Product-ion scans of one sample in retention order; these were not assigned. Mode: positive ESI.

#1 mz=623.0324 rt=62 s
(125.9908;530)
(141.0548;280)
(168.9880;255)
(244.0372;321)
(271.2107;311)
(289.9301;295)
(329.8670;270)
(331.9932;280)
(332.9900;316)
(352.9362;311)
(375.9134;311)
(396.0154;265)
(415.9710;999)
(456.0009;331)
(518.0047;295)
(539.9997;800)
(558.0236;612)
(623.0358;770)

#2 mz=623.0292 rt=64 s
(105.9867;420)
(110.0731;467)
(112.0506;325)
(131.9546;372)
(177.0642;349)
(210.0540;366)
(244.8608;337)
(335.1662;331)
(391.9712;567)
(405.8981;331)
(414.0441;337)
(468.0623;372)
(478.9850;538)
(540.0097;928)
(540.9875;355)
(542.7828;331)
(558.0147;390)
(623.0321;999)

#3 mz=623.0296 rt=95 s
(212.9099;327)
(247.9340;350)
(249.2503;344)
(249.9883;304)
(290.9224;316)
(291.0512;367)
(291.9065;459)
(328.8495;367)
(386.0900;333)
(438.3097;316)
(456.9603;316)
(475.9822;310)
(477.9899;459)
(496.0116;425)
(506.9841;310)
(540.0052;999)
(621.3630;465)
(623.0248;781)

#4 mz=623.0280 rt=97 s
(292.9093;324)
(310.0086;279)
(313.1981;268)
(345.3998;368)
(352.9361;324)
(412.9649;296)
(436.9792;279)
(439.9219;340)
(455.9887;296)
(477.9864;720)
(520.0107;352)
(532.7984;273)
(538.0142;290)
(540.0057;508)
(542.0190;296)
(558.0172;318)
(583.2296;357)
(623.0217;999)

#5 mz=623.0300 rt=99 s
(206.9742;223)
(287.9568;203)
(309.9632;223)
(331.9933;235)
(347.8499;219)
(374.8428;223)
(390.9094;231)
(395.4603;227)
(413.9680;211)
(441.7500;239)
(455.9973;450)
(485.0106;227)
(540.0099;713)
(559.0232;235)
(566.5114;247)
(603.0045;211)
(608.4004;211)
(623.0308;999)

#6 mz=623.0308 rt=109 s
(231.0215;295)
(248.9650;295)
(267.2706;295)
(272.8236;284)
(292.9093;311)
(305.9516;333)
(331.9497;284)
(351.9584;524)
(376.8119;371)
(395.1534;333)
(422.8390;295)
(435.0202;278)
(460.3278;360)
(477.9962;388)
(503.9410;311)
(540.0019;792)
(558.0107;420)
(623.0318;999)

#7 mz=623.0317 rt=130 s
(206.0971;350)
(289.9401;368)
(290.9225;344)
(346.9864;294)
(360.8707;387)
(392.0970;493)
(393.9923;431)
(410.9475;331)
(413.9683;318)
(429.9974;306)
(434.2161;337)
(470.9220;331)
(475.9869;312)
(478.9707;344)
(489.0945;406)
(540.0120;906)
(557.9950;400)
(623.0404;999)

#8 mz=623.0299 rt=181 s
(182.0958;687)
(313.0362;602)
(344.1301;634)
(363.1512;656)
(372.1266;666)
(392.0339;602)
(396.9413;613)
(397.1156;752)
(414.9423;623)
(415.9876;860)
(431.1605;666)
(458.0275;999)
(477.9960;806)
(495.1841;591)
(497.9969;666)
(537.4055;698)
(539.9984;709)
(623.0297;795)

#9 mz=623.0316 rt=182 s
(185.9463;283)
(196.0995;370)
(213.1188;298)
(304.8329;322)
(350.9707;269)
(354.1581;288)
(389.0641;259)
(416.9449;298)
(429.2309;302)
(445.9457;264)
(455.9924;456)
(482.0642;302)
(498.0457;302)
(525.2863;269)
(540.0002;999)
(558.0034;288)
(558.0362;269)
(623.0266;999)

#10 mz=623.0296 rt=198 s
(142.8499;666)
(155.0909;492)
(186.1279;595)
(202.9077;571)
(258.1083;571)
(268.1290;611)
(273.1420;476)
(290.0144;587)
(308.1318;587)
(309.9453;484)
(333.9612;484)
(386.2149;555)
(394.1501;484)
(424.3810;476)
(507.7317;515)
(517.2715;595)
(540.0028;999)
(548.7822;492)

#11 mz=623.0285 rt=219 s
(101.0722;549)
(106.0521;442)
(110.0710;421)
(143.0781;428)
(169.0888;471)
(190.0838;521)
(242.0786;435)
(274.9289;485)
(314.1310;428)
(331.1643;457)
(350.9448;485)
(355.0191;500)
(371.9696;449)
(393.9702;556)
(437.0498;521)
(477.9804;999)
(540.0057;628)
(623.0310;721)

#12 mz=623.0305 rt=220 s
(128.0879;386)
(205.0770;340)
(206.9682;273)
(291.9408;263)
(338.1133;273)
(341.2272;263)
(371.2724;299)
(393.2869;299)
(414.0443;263)
(419.2296;283)
(426.1524;340)
(456.0392;299)
(475.9897;288)
(477.9995;386)
(478.9755;319)
(540.0115;999)
(558.0121;324)
(623.0307;638)

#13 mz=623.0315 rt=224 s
(124.0018;571)
(145.0632;676)
(159.0781;771)
(186.1199;647)
(208.1511;704)
(240.1372;619)
(240.1588;647)
(258.1084;590)
(274.9355;619)
(286.1415;638)
(351.9540;828)
(379.0105;685)
(394.0359;752)
(395.1375;628)
(456.0049;676)
(482.2564;685)
(540.0131;761)
(623.0280;999)

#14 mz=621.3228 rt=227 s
(114.0394;434)
(138.0562;427)
(167.0350;500)
(176.0658;572)
(197.0834;485)
(228.9115;427)
(279.1772;463)
(320.1241;536)
(384.3074;558)
(388.8527;434)
(393.2433;420)
(393.9592;543)
(405.2101;999)
(454.4740;485)
(473.2760;478)
(518.3000;427)
(540.0070;739)
(594.1776;434)

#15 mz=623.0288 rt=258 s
(167.0780;443)
(185.1368;436)
(239.0879;500)
(253.0020;422)
(303.1763;422)
(316.3791;464)
(330.8785;500)
(395.9637;422)
(414.9828;394)
(415.7809;472)
(415.9796;422)
(430.9418;457)
(442.9538;415)
(456.0643;443)
(476.9716;464)
(491.1275;507)
(540.0054;999)
(623.0270;528)

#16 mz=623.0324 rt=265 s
(104.1082;558)
(133.0918;715)
(148.1172;685)
(178.1025;529)
(233.0683;548)
(268.1487;705)
(289.1858;627)
(393.9618;646)
(413.9874;598)
(436.0198;588)
(450.8031;548)
(455.2285;627)
(462.9201;568)
(478.0098;813)
(491.0791;598)
(506.9037;734)
(539.9918;999)
(540.0206;813)

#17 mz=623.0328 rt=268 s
(183.1434;556)
(237.8171;530)
(290.9224;426)
(331.9930;434)
(349.9622;486)
(354.9441;478)
(377.0355;495)
(391.9669;539)
(393.9740;582)
(396.9531;443)
(427.1578;443)
(475.9967;452)
(508.9464;469)
(523.0654;504)
(540.0034;982)
(542.0325;522)
(558.0104;756)
(623.0276;999)

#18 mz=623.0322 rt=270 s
(128.9893;358)
(157.0314;323)
(164.0172;427)
(167.0992;421)
(264.2440;364)
(273.2078;473)
(353.9399;335)
(392.1599;364)
(413.9752;329)
(415.9679;341)
(434.1787;393)
(455.9818;468)
(477.9914;479)
(494.7507;398)
(511.7215;352)
(540.0078;358)
(556.3237;421)
(623.0288;999)

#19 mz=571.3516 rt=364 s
(121.0862;86)
(123.1135;83)
(183.0870;136)
(249.1123;91)
(280.2209;103)
(283.1600;115)
(286.1795;999)
(287.1837;274)
(289.1013;88)
(342.1748;97)
(352.2119;81)
(375.0081;109)
(376.1560;88)
(433.1935;89)
(470.8399;89)
(471.0470;81)
(523.1337;89)
(569.1682;88)

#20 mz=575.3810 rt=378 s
(86.0965;130)
(170.0643;84)
(185.1338;103)
(202.1210;110)
(288.1947;999)
(289.2009;373)
(289.2664;100)
(291.0813;86)
(321.1803;96)
(323.1855;95)
(326.9125;89)
(335.1837;93)
(337.0605;123)
(405.4849;110)
(418.8500;95)
(419.1593;95)
(424.9088;88)
(439.1875;89)

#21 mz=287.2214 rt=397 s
(83.0839;357)
(109.1014;333)
(133.0781;357)
(135.1152;410)
(138.0702;404)
(148.0907;440)
(152.1113;363)
(159.0689;999)
(163.0616;345)
(172.0765;713)
(173.0857;696)
(175.0614;517)
(184.0707;594)
(186.0880;601)
(188.0652;619)
(198.0868;345)
(214.1329;392)
(221.1530;345)

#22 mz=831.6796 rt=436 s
(126.0511;126)
(168.0719;112)
(184.0732;999)
(185.0827;94)
(227.2004;126)
(232.2134;96)
(338.2702;105)
(349.1671;94)
(353.1826;101)
(367.2538;99)
(419.1398;96)
(419.2130;101)
(518.0634;119)
(545.2539;105)
(661.4710;101)
(686.3627;125)
(711.3218;96)
(829.6860;107)

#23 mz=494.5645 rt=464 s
(135.1337;112)
(148.0326;104)
(163.1123;123)
(197.1142;95)
(201.1364;98)
(243.2988;112)
(268.2953;136)
(273.1620;112)
(297.1499;117)
(324.2091;112)
(333.1642;136)
(333.2513;115)
(339.2508;110)
(355.2029;119)
(372.1691;115)
(445.2874;104)
(468.2473;112)
(494.5695;999)

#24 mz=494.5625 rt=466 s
(90.0644;116)
(98.9807;116)
(118.0822;126)
(118.9824;107)
(171.1134;99)
(181.0993;105)
(223.0101;126)
(243.0784;97)
(253.1220;118)
(264.2589;105)
(286.1178;107)
(321.2341;105)
(325.2009;115)
(340.2177;122)
(355.3220;190)
(361.1877;109)
(377.0585;99)
(494.5648;999)

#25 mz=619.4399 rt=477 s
(190.0619;163)
(194.1143;171)
(281.1134;155)
(281.2534;143)
(291.2040;155)
(291.2357;222)
(293.1747;143)
(302.1770;143)
(312.2630;173)
(319.2286;168)
(321.2389;359)
(322.2456;206)
(336.2041;161)
(337.2556;155)
(344.2113;176)
(381.1380;150)
(385.1768;173)
(619.4365;999)

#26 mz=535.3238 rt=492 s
(105.0677;141)
(125.0687;192)
(131.0905;120)
(163.0716;160)
(167.0452;160)
(211.0836;129)
(252.2746;166)
(264.2664;819)
(277.2176;129)
(282.2610;157)
(286.1885;148)
(303.2005;150)
(353.2011;138)
(370.9274;131)
(488.2770;127)
(520.5092;124)
(531.3904;122)
(535.3205;999)

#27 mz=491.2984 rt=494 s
(113.0586;131)
(127.0977;152)
(139.0271;115)
(165.1342;119)
(179.1041;156)
(189.0274;124)
(193.0855;119)
(214.0846;147)
(235.0908;122)
(270.3079;135)
(273.1356;126)
(299.1439;119)
(321.3306;179)
(325.1617;119)
(350.2897;122)
(455.7334;117)
(488.3915;131)
(491.2946;999)

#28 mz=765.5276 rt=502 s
(89.0603;156)
(123.0871;154)
(124.9976;255)
(134.0842;135)
(182.8530;147)
(184.0741;204)
(211.0952;149)
(330.3038;133)
(371.2682;133)
(373.1934;156)
(375.2757;147)
(395.2441;131)
(406.8476;168)
(451.2504;168)
(499.1908;142)
(625.5200;152)
(628.5399;220)
(765.5360;999)

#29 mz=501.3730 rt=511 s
(86.0984;181)
(109.1074;183)
(139.0387;129)
(146.9075;157)
(149.1397;136)
(153.1228;120)
(173.0246;127)
(180.9709;183)
(184.0753;122)
(263.2043;124)
(331.2218;136)
(336.9623;136)
(357.2733;143)
(414.8246;145)
(418.3706;138)
(422.8671;122)
(424.2498;134)
(501.3787;999)

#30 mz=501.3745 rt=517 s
(93.0447;77)
(95.0863;86)
(136.0919;67)
(156.8869;91)
(198.2234;80)
(202.9728;79)
(211.0894;91)
(221.1853;88)
(227.1313;78)
(243.1373;72)
(244.0588;73)
(255.1215;63)
(280.0012;61)
(399.2494;80)
(416.1821;66)
(454.3465;62)
(486.3725;62)
(501.3752;999)

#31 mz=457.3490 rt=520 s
(101.0702;60)
(121.0994;66)
(135.1152;62)
(136.1198;61)
(149.0962;62)
(165.0167;78)
(184.0700;57)
(190.0619;67)
(198.1788;65)
(245.2310;60)
(247.9748;58)
(302.1320;65)
(325.3051;57)
(339.1628;70)
(341.3077;60)
(352.3836;79)
(354.3378;68)
(457.3476;999)

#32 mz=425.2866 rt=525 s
(97.1032;101)
(109.1035;117)
(139.0530;110)
(147.0620;113)
(165.0934;124)
(173.1007;143)
(192.1834;106)
(203.0269;106)
(223.1083;125)
(239.1255;110)
(308.1287;103)
(324.3275;530)
(325.3316;149)
(326.3029;164)
(327.3083;108)
(328.2409;111)
(383.3067;115)
(425.2857;999)

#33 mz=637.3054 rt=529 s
(95.0825;100)
(119.0845;118)
(133.1056;97)
(239.0437;148)
(243.1127;94)
(270.2491;94)
(337.0292;106)
(350.2376;129)
(365.1428;94)
(388.2884;101)
(393.0876;275)
(393.2535;101)
(525.1816;398)
(526.1821;216)
(581.2410;999)
(582.2480;540)
(635.4197;94)
(637.3064;326)

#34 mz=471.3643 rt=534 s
(101.0663;134)
(116.0499;179)
(154.1332;139)
(167.1815;137)
(177.1172;122)
(178.0549;125)
(190.1332;132)
(207.1402;158)
(212.9913;153)
(251.0520;167)
(273.2507;130)
(276.1598;165)
(282.3247;155)
(307.1281;155)
(427.3258;132)
(433.2312;139)
(469.5286;134)
(471.3679;999)

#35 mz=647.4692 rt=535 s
(112.1179;46)
(166.0550;43)
(173.1398;56)
(252.1428;42)
(253.1095;46)
(262.2863;60)
(264.2672;41)
(271.0404;49)
(277.0456;41)
(347.3012;75)
(372.3185;43)
(375.2122;46)
(377.2620;51)
(377.3097;46)
(626.6016;42)
(635.1791;57)
(636.7932;41)
(647.4719;999)

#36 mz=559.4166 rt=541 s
(99.0442;136)
(165.1088;170)
(181.1530;143)
(195.0017;125)
(203.0099;136)
(216.0249;154)
(227.0448;152)
(237.1618;139)
(249.1519;165)
(283.0366;130)
(293.1591;150)
(296.1947;123)
(315.2278;123)
(333.1824;150)
(351.2430;125)
(517.3356;185)
(525.3188;139)
(559.4172;999)

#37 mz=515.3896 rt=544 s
(125.0904;106)
(129.0750;117)
(149.1082;90)
(189.9851;104)
(190.0947;121)
(244.0992;104)
(245.0784;93)
(247.1740;90)
(255.9509;91)
(256.2690;111)
(257.2394;148)
(258.2585;95)
(265.0329;88)
(276.2784;91)
(293.1780;101)
(366.3248;91)
(412.3185;101)
(515.3919;999)

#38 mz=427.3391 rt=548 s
(91.0577;72)
(107.0453;69)
(119.0607;79)
(121.0951;76)
(151.1421;72)
(160.1054;70)
(189.0112;70)
(215.0765;72)
(245.8387;86)
(271.1651;72)
(324.3244;345)
(325.3282;163)
(326.3280;112)
(374.3276;77)
(397.2191;89)
(425.2749;115)
(425.3224;87)
(427.3385;999)

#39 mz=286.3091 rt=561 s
(130.0675;181)
(133.0459;145)
(134.9858;154)
(143.0781;119)
(146.0625;268)
(147.0660;384)
(148.0862;124)
(158.0655;136)
(163.9613;131)
(174.0512;144)
(175.0628;999)
(176.0643;315)
(182.0985;135)
(183.1731;133)
(186.0527;778)
(188.0691;609)
(202.0790;117)
(284.2997;211)

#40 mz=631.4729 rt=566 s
(106.0481;81)
(223.2568;112)
(228.1273;87)
(237.1526;94)
(247.1743;106)
(261.0292;83)
(282.1377;95)
(293.1714;92)
(296.1536;83)
(319.2532;80)
(347.3059;83)
(348.2986;86)
(349.2511;87)
(385.2160;86)
(405.2737;81)
(417.2904;81)
(629.5411;89)
(631.4716;999)

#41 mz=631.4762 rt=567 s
(157.0849;120)
(163.1072;146)
(184.0620;128)
(209.1849;136)
(213.0405;116)
(243.0848;156)
(244.9354;130)
(248.1470;159)
(264.2653;142)
(286.3164;146)
(305.2469;132)
(306.2124;108)
(349.2695;128)
(369.2183;108)
(383.2365;130)
(395.2641;126)
(523.4158;120)
(631.4730;999)

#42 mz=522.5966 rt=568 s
(150.0759;83)
(151.0955;95)
(153.0688;73)
(213.1101;77)
(225.1347;77)
(226.2605;78)
(238.7776;99)
(274.2141;88)
(293.2393;74)
(319.2495;91)
(346.1871;100)
(404.3657;81)
(433.7730;112)
(464.5338;107)
(480.5037;100)
(520.2781;109)
(520.9221;86)
(522.5958;999)

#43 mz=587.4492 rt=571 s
(64.9912;105)
(142.0932;112)
(149.1496;103)
(161.1533;123)
(193.0911;97)
(205.1879;105)
(221.1057;133)
(224.1457;101)
(230.0497;110)
(251.1811;105)
(253.7235;110)
(276.1400;125)
(279.1606;105)
(286.2997;105)
(289.2806;109)
(297.1019;110)
(423.1948;110)
(587.4512;999)

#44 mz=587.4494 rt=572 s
(83.0477;78)
(154.0567;113)
(162.9067;91)
(215.1113;88)
(226.1919;84)
(231.1243;77)
(240.0141;103)
(248.1064;85)
(251.0960;79)
(283.1335;96)
(288.1862;92)
(302.1702;88)
(322.2542;79)
(334.2716;102)
(429.4084;86)
(477.0500;78)
(585.2669;111)
(587.4497;999)

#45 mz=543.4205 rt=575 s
(95.0903;126)
(109.0993;100)
(130.1047;116)
(148.0907;88)
(184.0755;90)
(190.7998;103)
(192.1035;88)
(226.0962;92)
(227.1046;105)
(257.2279;95)
(301.1461;110)
(361.9289;88)
(433.2972;106)
(459.3773;88)
(499.3510;106)
(501.3474;129)
(523.4205;96)
(543.4209;999)

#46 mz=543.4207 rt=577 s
(109.1057;126)
(119.0630;123)
(119.0956;109)
(123.0786;176)
(133.0807;120)
(136.1248;113)
(140.0583;101)
(149.1281;109)
(254.2056;106)
(260.1762;121)
(288.2071;125)
(348.2585;108)
(350.3203;108)
(385.3689;104)
(417.3440;109)
(437.3709;106)
(500.3165;106)
(543.4268;999)

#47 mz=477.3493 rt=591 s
(80.0998;318)
(101.0741;418)
(103.8588;358)
(123.1245;487)
(164.1087;353)
(173.0794;313)
(227.1432;303)
(252.1614;313)
(256.2660;581)
(256.2964;328)
(270.3337;303)
(301.2168;328)
(390.7437;323)
(421.2581;333)
(430.2855;303)
(431.2798;368)
(431.3524;318)
(477.3459;999)

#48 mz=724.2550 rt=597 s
(101.0715;202)
(184.0755;173)
(185.0746;89)
(217.0955;79)
(224.1547;71)
(248.0438;64)
(290.1976;66)
(542.4932;177)
(543.4979;91)
(579.5364;117)
(666.4907;164)
(667.1981;70)
(669.2094;64)
(683.2274;999)
(683.3592;90)
(684.2319;420)
(685.2314;428)
(686.2376;168)

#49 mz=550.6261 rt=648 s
(83.0748;176)
(101.0746;269)
(102.0778;143)
(249.1468;143)
(264.2665;817)
(265.2696;209)
(283.2938;161)
(303.1486;141)
(314.3211;156)
(335.3371;143)
(493.4031;196)
(501.4316;145)
(508.5440;365)
(509.5443;229)
(535.5334;152)
(547.2141;165)
(548.8195;147)
(550.6216;999)

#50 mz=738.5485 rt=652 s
(120.9616;99)
(124.9955;81)
(125.1377;89)
(134.8473;74)
(164.0111;107)
(184.0746;211)
(185.0716;107)
(195.0044;73)
(245.1471;98)
(256.1737;82)
(358.2137;80)
(389.1703;75)
(565.4000;74)
(592.9040;84)
(605.9122;75)
(681.3519;77)
(684.3646;88)
(738.5493;999)

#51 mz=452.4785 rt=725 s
(95.0826;129)
(125.0266;131)
(141.0832;135)
(163.1454;148)
(173.9857;131)
(198.9996;157)
(200.1257;133)
(211.0896;148)
(228.2343;199)
(247.0337;133)
(254.2780;177)
(266.2546;129)
(325.3304;142)
(361.3582;146)
(410.4282;144)
(436.4749;142)
(449.2811;131)
(452.4799;999)

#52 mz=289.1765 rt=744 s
(115.0202;145)
(123.0939;123)
(124.0852;231)
(125.9910;125)
(134.0639;123)
(135.0483;137)
(147.0665;169)
(148.0868;181)
(165.0859;121)
(166.0931;159)
(174.0514;117)
(175.0626;999)
(177.0882;157)
(188.0689;490)
(189.0823;189)
(197.1311;139)
(243.1750;119)
(266.3132;119)

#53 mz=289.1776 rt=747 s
(104.0534;139)
(117.0712;147)
(136.0845;133)
(144.0974;129)
(146.0604;391)
(147.0661;250)
(148.0826;319)
(158.0567;135)
(159.0654;135)
(162.1564;166)
(175.0614;999)
(186.0529;176)
(187.0564;131)
(188.0679;459)
(203.0605;123)
(211.1441;139)
(271.9572;137)
(287.1137;141)

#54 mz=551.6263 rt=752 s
(101.0803;167)
(102.0639;164)
(106.9507;210)
(150.0980;210)
(184.8829;240)
(202.0849;225)
(220.1345;173)
(238.2284;231)
(288.1913;173)
(299.0067;170)
(310.0858;237)
(313.1913;191)
(323.2329;206)
(419.3111;179)
(486.3601;188)
(517.4955;200)
(534.5759;197)
(551.6210;999)

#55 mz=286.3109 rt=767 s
(103.0016;175)
(106.0636;245)
(124.0850;299)
(146.0612;225)
(147.0681;255)
(148.0853;200)
(158.0666;170)
(159.0647;167)
(171.1002;167)
(172.1157;182)
(174.0520;223)
(175.0619;999)
(176.0649;349)
(186.0560;997)
(187.0569;326)
(188.0704;303)
(189.0712;245)
(202.0872;316)

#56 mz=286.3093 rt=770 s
(112.0696;163)
(124.0864;177)
(137.0655;151)
(146.0617;253)
(147.0705;321)
(148.0817;170)
(174.0618;213)
(175.0618;999)
(176.0680;250)
(186.0549;931)
(187.0594;307)
(188.0684;699)
(203.0848;154)
(212.0756;168)
(218.1453;172)
(240.2381;248)
(241.2538;165)
(273.8360;163)

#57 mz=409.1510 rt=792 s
(84.0486;90)
(140.9921;73)
(184.0727;136)
(186.9929;78)
(211.0087;163)
(227.0370;84)
(228.0168;109)
(229.0208;172)
(231.0127;83)
(247.0414;121)
(251.0370;158)
(268.0610;999)
(269.0652;178)
(269.0962;76)
(269.9152;74)
(270.0583;503)
(309.0839;209)
(310.0889;114)

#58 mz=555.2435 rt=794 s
(95.0804;133)
(149.0692;130)
(167.0526;135)
(192.8918;130)
(208.9344;133)
(224.0163;205)
(226.9528;133)
(248.0557;146)
(268.0607;999)
(269.0602;191)
(270.0595;639)
(295.9101;135)
(309.0877;668)
(310.0851;353)
(311.0779;340)
(417.1756;140)
(421.2822;155)
(553.3448;135)

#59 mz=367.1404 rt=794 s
(101.0680;201)
(106.0847;170)
(128.9777;182)
(131.9634;190)
(145.0485;199)
(185.8891;185)
(227.0314;221)
(230.0204;329)
(251.0365;196)
(268.0612;999)
(269.0683;185)
(270.0602;247)
(271.0627;204)
(306.1735;179)
(320.2988;253)
(324.3204;522)
(326.3377;204)
(351.9017;167)

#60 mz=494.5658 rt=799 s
(85.0871;124)
(107.0802;109)
(165.1597;99)
(169.0681;120)
(184.0700;101)
(192.1062;105)
(204.1697;118)
(205.1024;99)
(210.0828;116)
(213.0927;141)
(243.2832;120)
(243.8571;101)
(271.3186;120)
(289.0979;118)
(382.7852;137)
(398.7850;137)
(426.8540;131)
(494.5658;999)

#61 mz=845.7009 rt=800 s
(95.0806;140)
(140.0650;151)
(148.9870;181)
(184.0737;999)
(185.0854;153)
(186.0765;174)
(207.1600;181)
(260.0569;133)
(279.0808;166)
(329.7586;156)
(472.0830;153)
(616.2059;151)
(659.5839;140)
(661.6160;317)
(662.6196;156)
(680.5944;143)
(684.3852;135)
(783.6841;133)

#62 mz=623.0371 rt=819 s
(125.9908;331)
(182.9069;326)
(232.9197;364)
(270.9652;386)
(322.8539;353)
(355.1878;359)
(390.3043;353)
(453.6608;364)
(467.7828;348)
(483.5146;342)
(500.4088;337)
(517.4529;337)
(519.2314;419)
(531.6703;370)
(540.0004;326)
(558.0016;375)
(570.7868;364)
(623.0320;999)

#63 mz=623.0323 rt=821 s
(80.0554;394)
(100.0000;461)
(128.0789;377)
(131.9318;377)
(153.0910;427)
(281.0569;344)
(308.9282;339)
(371.0923;366)
(413.9637;444)
(429.0625;388)
(444.2393;339)
(455.9839;572)
(477.9940;444)
(479.9894;350)
(540.0048;777)
(541.0144;411)
(558.0129;400)
(623.0309;999)

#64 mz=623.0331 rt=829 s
(143.0091;556)
(165.1264;741)
(186.0033;597)
(214.9159;772)
(372.0192;793)
(393.9635;669)
(415.9754;875)
(440.7851;813)
(457.3258;669)
(470.8744;659)
(525.3182;710)
(530.1540;690)
(539.2963;710)
(540.0023;999)
(558.0290;772)
(587.2542;690)
(620.1397;741)
(623.0338;803)

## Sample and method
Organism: Pseudomonas aeruginosa
MS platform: maXis
Treatment: no bicarbonate (control)
Strain: PACF09
Dataset: Bicarbonate and Pseudomonas 3D
Accession: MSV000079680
